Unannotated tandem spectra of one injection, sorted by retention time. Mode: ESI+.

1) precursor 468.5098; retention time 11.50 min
strong (>30%): 466.5336
medium (5-30%): 300.3349 296.3222 340.3928 310.3464 356.3788 301.3283 272.3103 466.4854 298.3098 338.3494 339.3832 109.1031 164.0719 284.3318

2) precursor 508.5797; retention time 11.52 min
strong (>30%): 508.5800
medium (5-30%): 356.3884
weak (<5%): 357.3905 284.3289 256.2997 338.3740 506.5638 272.2935 257.3008 285.3321 300.3185 339.3792

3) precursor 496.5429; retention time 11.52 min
strong (>30%): 300.3228
medium (5-30%): 301.3268 494.5619 282.3110 494.5142 284.3246
weak (<5%): 302.3409 338.3810 356.3841 283.3146 302.3185 268.2924 239.2313 296.2909

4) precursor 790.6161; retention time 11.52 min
strong (>30%): 722.6273 723.6347
medium (5-30%): 420.2701 724.6313 421.2716
weak (<5%): 723.5251 725.6404 722.4089 340.2856 420.2232 422.2645 301.2190 342.2787 726.6382

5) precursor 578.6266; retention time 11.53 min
strong (>30%): 578.6262 300.3283
medium (5-30%): 576.6450 295.2898 326.3751 301.3276 296.3303 312.3565
weak (<5%): 284.3271 324.3677 328.3622 270.2750 352.4182 187.1439 576.5597 267.2684 149.0588 284.2970 184.2051 437.4988 342.3801 268.3057

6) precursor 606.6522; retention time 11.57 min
strong (>30%): 606.6548
medium (5-30%): 296.3278 328.3579 323.3255 268.2669
weak (<5%): 604.6608 352.4028 282.3173 267.2640 354.3627 253.0416 284.3300 603.4012 591.6144 298.3154 285.2956 280.2609 356.3844 340.3993 604.4570 590.6602 338.3679

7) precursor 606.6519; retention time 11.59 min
strong (>30%): 606.6545
medium (5-30%): 267.2617 323.3294 282.3069 328.3538 284.3319
weak (<5%): 356.3820 353.3958 604.6337 267.2926 371.3662 340.3539 352.3860 300.3298 270.3133 590.6564 342.3999 296.3405 324.3225 254.2824 284.2908 604.3969

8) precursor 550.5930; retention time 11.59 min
strong (>30%): 550.5969
medium (5-30%): 296.3264 267.2693 284.3316 548.5878
weak (<5%): 300.3269 534.6011 548.5482 270.3167 272.2981 95.0865 314.3124 298.3466 297.3393 111.0832 507.4826 268.2616 119.0849 356.3765 350.2229 240.2665 280.2904

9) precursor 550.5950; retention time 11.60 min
strong (>30%): 550.5897
medium (5-30%): 296.3257 267.2679 548.6126
weak (<5%): 270.3116 534.5958 284.3271 297.3107 298.3062 297.3298 268.2918 299.0615 300.3227 231.0713 95.0923 298.3458 156.1392 225.2222 97.1043 301.3238 535.6119 356.3716

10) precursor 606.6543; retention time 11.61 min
strong (>30%): 606.6552
medium (5-30%): 328.3616 323.3303 267.2701 604.6258
weak (<5%): 604.6807 296.3271 284.3322 324.3433 352.3972 340.3899 298.3197 338.3882 567.4493 295.3065 354.3542 590.6294 282.3125 604.4213 297.3166 109.1025 323.2806

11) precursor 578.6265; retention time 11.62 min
strong (>30%): 578.6222 300.3206
medium (5-30%): 576.6453
weak (<5%): 326.3790 340.3907 284.3228 267.2632 562.6249 324.3631 576.3887 256.2975 342.4098 271.3221 296.3477 270.3130 295.2900 575.6299 307.2218 97.1062 124.0821 149.1296 298.0936

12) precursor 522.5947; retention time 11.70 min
strong (>30%): 522.5906
medium (5-30%): 328.3594 267.2682 520.5824 282.3216 270.3071 356.3881 296.3351
weak (<5%): 239.2342 298.3081 370.3945 338.3725 251.1235 219.0985 254.2834 356.1431 268.2946 123.1157 181.0041 329.3785 366.3622 507.5627

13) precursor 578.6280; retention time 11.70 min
strong (>30%): 578.6252
medium (5-30%): 300.3253 576.6436 268.2982 267.2678 296.3291
weak (<5%): 270.3151 295.3027 301.3171 312.3593 352.3851 562.6290 282.3102 284.3372 269.3025 341.3252 294.2752 323.3297 356.3721 111.1158 251.1265 127.1106

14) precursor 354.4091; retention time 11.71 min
strong (>30%): 354.4065
medium (5-30%): 300.3292 171.0521
weak (<5%): 198.1913

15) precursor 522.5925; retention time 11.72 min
strong (>30%): 522.5925
medium (5-30%): 239.2349 328.3587 267.2687 240.2389 520.5803 270.3124
weak (<5%): 356.3851 270.2782 506.5582 357.3926 268.2956 285.3343 284.3424 271.3153 441.8337 97.1019 254.2874 129.1269 310.3414 282.3243 141.1627

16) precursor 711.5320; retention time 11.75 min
strong (>30%): 433.3070 711.5303
medium (5-30%): 434.3088 125.1324 433.2288 474.3618 173.0982
weak (<5%): 301.2161 302.3390 147.0838 223.1500 435.3152 185.0024 664.4606 607.3985 341.2831 265.2493 353.2352 145.0984 438.1815 551.3314 693.5571

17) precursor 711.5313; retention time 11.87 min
strong (>30%): 433.3100
medium (5-30%): 434.3142 709.6150
weak (<5%): 474.3855 301.2245 694.5413 223.1578 173.0938 471.3597 434.2191 133.9669 310.3436 709.1921 190.0178 435.3163 193.0523 473.3702 148.1176 236.1362 135.1175 709.5775 219.2105

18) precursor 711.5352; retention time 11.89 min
strong (>30%): 433.3065 434.3069 711.5330
medium (5-30%): 474.3774 709.1720 435.3101 365.2803 433.2513 551.3264
weak (<5%): 401.3244 709.5457 175.0753 237.1268 303.3195 690.5504 282.2940 708.5807 252.1906 709.6316 163.1527 314.2365 183.0986

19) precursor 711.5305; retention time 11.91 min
strong (>30%): 433.3009 434.3127 711.5338
medium (5-30%): 475.3721 236.1533 301.2092 300.3197 435.3178 474.3762 123.0440 709.5972 341.1974 709.1731 433.1728 159.1149 285.2167 335.2633 150.9982
weak (<5%): 645.5615 433.2421 491.3493 708.5795

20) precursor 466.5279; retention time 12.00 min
strong (>30%): 466.5288
medium (5-30%): 356.3818
weak (<5%): 464.5208 328.3567 338.3660 352.3823 272.3075 122.0969 464.4802 351.1664 311.3605 156.1707 446.9119 242.2778 393.9486 242.3034 237.1007 198.1854 310.3311 228.2646 295.0134

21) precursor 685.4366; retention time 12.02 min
strong (>30%): 685.4335
medium (5-30%): 618.5782 317.2021 433.3186 199.1498 573.3655 341.0834 557.4439 123.0142 439.2129 142.1606 209.1362

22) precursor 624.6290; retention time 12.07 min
strong (>30%): 622.0302
medium (5-30%): 623.0301 300.2885 282.2759 621.7068 540.0013 300.3273 477.9870 622.6541 558.0123 301.2926 368.3842 475.9860 624.6246
weak (<5%): 393.9719 604.6384 270.2837 541.0118 455.9897 413.9742 331.9579 536.6071

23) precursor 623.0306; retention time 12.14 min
strong (>30%): 540.0072 623.0340 477.9904 620.7070 558.0209
medium (5-30%): 393.9723 475.9931 455.9890 415.9695 331.9527 413.9720 541.0128 289.9441 333.9521 291.9412 457.9877 391.9770 351.9580 353.9572 125.9908 395.9671 300.3281

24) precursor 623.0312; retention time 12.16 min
strong (>30%): 623.0312 540.0070 477.9886
medium (5-30%): 393.9684 558.0222 475.9922 415.9708 455.9895 620.7042 413.9754 541.0140 331.9526 457.9874 351.9584 478.9874 289.9447 291.9374 269.9337 290.9276 353.9545 395.9572 329.9574

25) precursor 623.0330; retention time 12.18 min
strong (>30%): 623.0313 540.0040 477.9883 558.0157
medium (5-30%): 475.9908 393.9698 455.9857 620.7051 413.9745 415.9732 351.9606 457.9807 541.0130 331.9501 349.9587
weak (<5%): 206.9687 352.9433 329.9562 309.9505 269.9358 125.9922 411.9845

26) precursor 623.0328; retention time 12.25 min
strong (>30%): 540.0057 623.0319 477.9892 558.0153
medium (5-30%): 475.9920 455.9865 393.9659 413.9752 415.9698 351.9604 331.9529 216.9219 541.0083 353.9528 226.9500 291.9366 457.9831 289.9428 287.9435 478.9925 311.9438
weak (<5%): 329.9529

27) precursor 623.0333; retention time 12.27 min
strong (>30%): 540.0069 623.0333 477.9879 558.0161 475.9931
medium (5-30%): 393.9712 331.9523 413.9755 455.9896 415.9690 351.9599 289.9420 541.0093 478.9873 395.9643 226.9492 457.9790 349.9625 329.9554 333.9481 416.9570 269.9381

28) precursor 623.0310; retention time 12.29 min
strong (>30%): 540.0051 623.0309 477.9886 558.0159
medium (5-30%): 475.9926 393.9702 455.9851 413.9759 415.9704 541.0054 331.9546 351.9591 290.9240 457.9786 289.9464 309.9531 329.9567
weak (<5%): 125.9928 476.9913 542.0098 269.9390 478.9846

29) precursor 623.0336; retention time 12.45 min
strong (>30%): 540.0048 623.0306 477.9875 558.0155
medium (5-30%): 393.9704 455.9873 475.9916 415.9707 413.9753 331.9527 541.0062 351.9582 289.9423 457.9825 478.9849 353.9549
weak (<5%): 395.9659

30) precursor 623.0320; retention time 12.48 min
strong (>30%): 540.0051 623.0312 477.9879 558.0151
medium (5-30%): 475.9925 455.9885 393.9698 413.9756 415.9727 541.0084 331.9530 351.9587 457.9828 289.9438 478.9891 353.9563
weak (<5%): 373.9633 395.9671 291.9390 333.9467 559.0203

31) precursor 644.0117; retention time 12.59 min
strong (>30%): 644.0115
medium (5-30%): 602.0154 622.0611 582.0161 254.9006 470.7831 540.0195 310.8445 119.9979 622.0222 248.9032 397.1494 274.8087 154.9451 443.1668 380.9066 311.9469 500.6697 477.7857 473.7075 555.2617 631.9921

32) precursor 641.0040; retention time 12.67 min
strong (>30%): 602.0220
medium (5-30%): 603.0264 622.0214 582.0069 640.9995 540.0080 525.8094 356.8656 521.7858 517.9912 250.9404 289.8827 511.9565 553.4131 496.3268 232.9303 512.7243 265.9503 477.9896 556.6198 300.9818 311.8354

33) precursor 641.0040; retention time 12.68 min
strong (>30%): 602.0222
medium (5-30%): 603.0223 637.9771 641.0081 622.0171 250.9413 518.0109 602.9684
weak (<5%): 582.0079 338.8490 572.7963 209.9693 601.9475 196.9969 400.9346 560.9816 580.7367 412.8503 455.9980 188.0112 308.9283 266.9053

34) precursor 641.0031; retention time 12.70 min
strong (>30%): 602.0220
medium (5-30%): 641.0005 603.0268 582.0121 622.0247 538.0018 289.9442 596.0395 550.9274
weak (<5%): 601.9275 540.9920 528.6334 269.9656 562.0129 566.3548 537.2946 332.9391 557.3400 476.0176 579.9415 349.1907 429.2717

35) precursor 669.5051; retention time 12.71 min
strong (>30%): 622.0273 602.0251
medium (5-30%): 539.9973 623.0300 641.0101 582.0233 649.0012 621.9770 603.0273 477.9922 624.0244 308.9978 542.1824
weak (<5%): 266.9080 637.7057 646.6713 520.0068 214.9127 559.3788 372.9153 451.8223 503.7344

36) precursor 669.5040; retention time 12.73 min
strong (>30%): 622.0265 602.0190
medium (5-30%): 623.0313 540.0001 640.9836 624.0389 603.0209 360.0112
weak (<5%): 648.9864 649.5078 582.0123 245.9513 579.8557 568.6495 430.8091 112.0781 658.0017 350.8164 517.2270 562.6025 600.5248 576.6597

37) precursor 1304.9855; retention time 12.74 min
strong (>30%): 701.9587 622.0265 703.9547
medium (5-30%): 683.9538 702.9654 1304.9750 623.0412 704.9658 685.9639 705.9667 680.2001 1057.1710 781.5937 317.0449 685.9138 676.1923 934.1443 701.8923 846.4436 1204.5432
weak (<5%): 827.2591 961.1569

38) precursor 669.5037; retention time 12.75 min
strong (>30%): 622.0308 602.0198
medium (5-30%): 623.0306 540.0050 648.9858 603.0226 641.5003 477.9942 582.0284
weak (<5%): 457.9931 443.1595 641.0001 531.7739 318.8869 591.6623 659.9835 471.7076 287.9413 356.9730 562.1773 384.8787 349.0187

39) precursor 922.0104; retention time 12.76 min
strong (>30%): 922.0127
medium (5-30%): 622.0336 623.0161 301.1446 706.0007 250.9424 644.0188 549.8699 499.7493 789.9882 778.9898 535.5109 540.0099 619.6752 297.2073 303.1568 340.9150 602.0248 619.0386
weak (<5%): 214.9109 299.1740 716.9454

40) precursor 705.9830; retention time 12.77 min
strong (>30%): 644.0140 602.0227 705.9921
medium (5-30%): 644.9996 622.0347 686.9951 540.0080 600.7473 574.0006 646.0536 459.0308 582.0222 601.9767 494.8436 569.6035 335.1580 678.4545 434.7074 586.9844 685.9802 464.7060 410.8335

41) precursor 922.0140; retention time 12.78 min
strong (>30%): 922.0087 622.0264
medium (5-30%): 623.0199 301.1417 528.7584 733.5683 385.8622 748.2204 792.4660 526.4323 797.5086 814.3962 637.5573 214.8451 565.8757 883.2944 728.9362 805.8395 377.9105 273.0263

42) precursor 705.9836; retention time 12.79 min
strong (>30%): 644.0128 602.0263 705.9794
medium (5-30%): 622.0293 582.0111 685.9731 519.9868 645.0248 491.3033 556.3042 603.0383 393.9594 544.4212 455.9713 665.9799 109.1028 659.9572 356.9016 619.3337 290.9137 323.8638
weak (<5%): 328.8909

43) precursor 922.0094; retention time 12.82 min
strong (>30%): 922.0120
medium (5-30%): 622.0339 301.1362 621.9731 414.4373 649.9031 746.1031 559.9616 418.8887
weak (<5%): 705.9819 709.8923 716.1355 286.9017

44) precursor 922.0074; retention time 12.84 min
strong (>30%): 922.0112
medium (5-30%): 622.0424 644.0181 816.2957 747.8983 305.1711 770.3859
weak (<5%): 590.1902 852.6679 458.9645 539.9985 546.7339 250.9355 598.8154

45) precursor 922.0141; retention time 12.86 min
strong (>30%): 922.0090
medium (5-30%): 622.0271 301.1342 489.9972 698.5941 705.9798 591.0389 292.9178 623.0302 725.7614 303.1527 475.8066 480.8204 736.7415 317.9175
weak (<5%): 148.0358 454.0986 380.8300 177.1275

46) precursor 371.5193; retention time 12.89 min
strong (>30%): 247.9319 311.9503 138.9872 313.9406 265.9420 120.9793 331.9482 353.9454 243.9381 333.9389 229.9212 317.9987
medium (5-30%): 227.9654 351.9611 355.9521 248.9851 246.9798 279.9806 175.0056 276.9837

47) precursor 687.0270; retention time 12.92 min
strong (>30%): 602.0237 540.0032 648.9875
medium (5-30%): 622.0381 477.9867 603.0252 649.4971 519.9940 647.9780 675.9479 649.9908 561.9967 582.0123 623.0228 529.0942 659.9700 149.0100 541.0079 658.4825 429.0950 488.1561 538.0125

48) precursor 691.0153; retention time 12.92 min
strong (>30%): 602.0225 540.0063
medium (5-30%): 603.0267 582.0173 520.0048 622.0160 648.9901 649.9813 455.9974 477.9914 675.9567 475.9977 639.0031 601.9109 649.4812 639.9641 394.9737 679.9833 541.0096 595.9478 601.9572
weak (<5%): 655.9518

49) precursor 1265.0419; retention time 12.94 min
strong (>30%): 644.0079
medium (5-30%): 622.0193 645.0156 643.8722 646.0266 758.9388 877.7382 645.0803 853.8071 1107.4720

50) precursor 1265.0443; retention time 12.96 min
strong (>30%): 644.0144
medium (5-30%): 622.0281 645.0204 645.9972 843.4092 643.9370 1082.6178 1194.3702 892.1893 641.0244 166.0206
weak (<5%): 1155.6589 623.0204 773.9784 1163.5505

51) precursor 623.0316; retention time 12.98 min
strong (>30%): 540.0065 623.0322 477.9882 558.0165
medium (5-30%): 393.9707 475.9936 455.9872 413.9757 415.9726 541.0093 331.9542 351.9611 289.9427 457.9822 353.9542 478.9894 287.9453 373.9645
weak (<5%): 395.9641 291.9373 559.0212 269.9384

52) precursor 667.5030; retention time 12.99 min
strong (>30%): 622.0286 602.0249 540.0110
medium (5-30%): 623.0320 455.9874 457.9843 624.0325 558.0118 478.9962 338.0720 520.7071 475.9934
weak (<5%): 582.0092 445.0121 507.8174 477.9936 603.0124 356.9732 501.0027 376.9616 425.9039

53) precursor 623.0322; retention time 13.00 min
strong (>30%): 540.0052 623.0319 477.9886 558.0170
medium (5-30%): 475.9932 393.9702 455.9862 413.9772 415.9714 331.9539 541.0090 351.9597 289.9427 457.9841
weak (<5%): 478.9843 287.9474 290.9267 395.9661 373.9626 353.9544 329.9593 559.0183

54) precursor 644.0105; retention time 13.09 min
strong (>30%): 644.0064 602.0214
medium (5-30%): 603.0253 518.0053 582.0126 455.9779 373.9574 280.9677 539.9316 562.0123 639.9840 583.0068 279.9820 637.9798 604.0170 330.8562 307.9591 162.9612 407.9328 440.6906 274.9337 209.0468

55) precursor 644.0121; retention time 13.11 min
strong (>30%): 602.0214 644.0136
medium (5-30%): 603.0208 518.0060 640.9972 541.9997 309.9528 637.9815 582.0092 391.9730 562.0060 540.0148 415.9742 455.9889 538.0149 283.1460 477.9128 477.9883
weak (<5%): 243.9329 373.9714 583.0231 168.0023

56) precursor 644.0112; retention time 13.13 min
strong (>30%): 644.0098 602.0217
medium (5-30%): 603.0184 541.9987 582.0106 518.0040 539.9917 639.9787 373.9594 455.9843 619.9683 617.9528 248.9783 599.9507 348.9637 212.9069
weak (<5%): 350.9990 521.9938 637.9664 330.9910 562.0189 371.9791

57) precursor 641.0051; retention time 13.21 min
strong (>30%): 602.0241
medium (5-30%): 603.0276 640.9974 540.0078 542.0093 582.0291 637.9777
weak (<5%): 268.9739 329.0040 601.9221 393.9670 312.9703 280.7227 373.9730 622.0554 517.9982 477.9842 520.0102 546.6562

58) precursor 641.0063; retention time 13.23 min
strong (>30%): 602.0189
medium (5-30%): 603.0246 582.0071 292.0058 540.0061 518.0012
weak (<5%): 622.0298 637.9749 337.1988 601.9431 478.0034 271.0006 604.0136 538.0322 311.9933

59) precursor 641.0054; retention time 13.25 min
strong (>30%): 602.0251
medium (5-30%): 603.0254 641.0060 518.0062 604.0102 582.0178 540.0117
weak (<5%): 561.9962 245.1198 455.9867 246.9186 393.9398 478.0188 637.9644 457.9915 601.9180 351.9665 460.9662 584.0225 148.0029 310.9378 322.2697

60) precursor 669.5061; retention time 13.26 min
strong (>30%): 622.0275
medium (5-30%): 623.0262 602.0113 621.9470 539.9937 603.0311 582.0126 396.9567 648.9929 457.9795 601.9604 471.7293 583.0254 500.0056 624.0368
weak (<5%): 393.9556 519.9891 477.9899 589.6902 622.2388 640.9893 601.1373

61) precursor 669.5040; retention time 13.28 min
strong (>30%): 622.0308 602.0213
medium (5-30%): 540.0076 519.9956 624.0226 648.9991 603.0206 603.0646 155.0216 623.0124 393.9692 330.9905 542.0121 649.4686 581.9795 243.9611 455.9941
weak (<5%): 554.7985

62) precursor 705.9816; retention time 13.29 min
strong (>30%): 644.0115 602.0242 705.9850 645.0169
medium (5-30%): 582.0177 436.3066 603.0269 622.0323 562.0134 640.1535 685.9786 677.9965
weak (<5%): 517.9966 586.8935 637.9580

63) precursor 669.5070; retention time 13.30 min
strong (>30%): 622.0306 602.0200
medium (5-30%): 623.0235 540.0092 641.0052 582.0175 648.9893 621.9620 552.9352 396.8246 324.9005 624.0234 489.0951 625.0905 375.1224 660.0315 427.9922 603.0295

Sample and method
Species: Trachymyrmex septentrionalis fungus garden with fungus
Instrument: maXis
Study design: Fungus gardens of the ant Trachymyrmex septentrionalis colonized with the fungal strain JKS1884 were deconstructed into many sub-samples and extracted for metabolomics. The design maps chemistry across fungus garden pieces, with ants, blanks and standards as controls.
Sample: method: C18 reverse phase, ESI positive, maXis Q-TOF; strain: JKS1884; material: fungus garden; extract: dichloromethane-methanol 2:1
Dataset: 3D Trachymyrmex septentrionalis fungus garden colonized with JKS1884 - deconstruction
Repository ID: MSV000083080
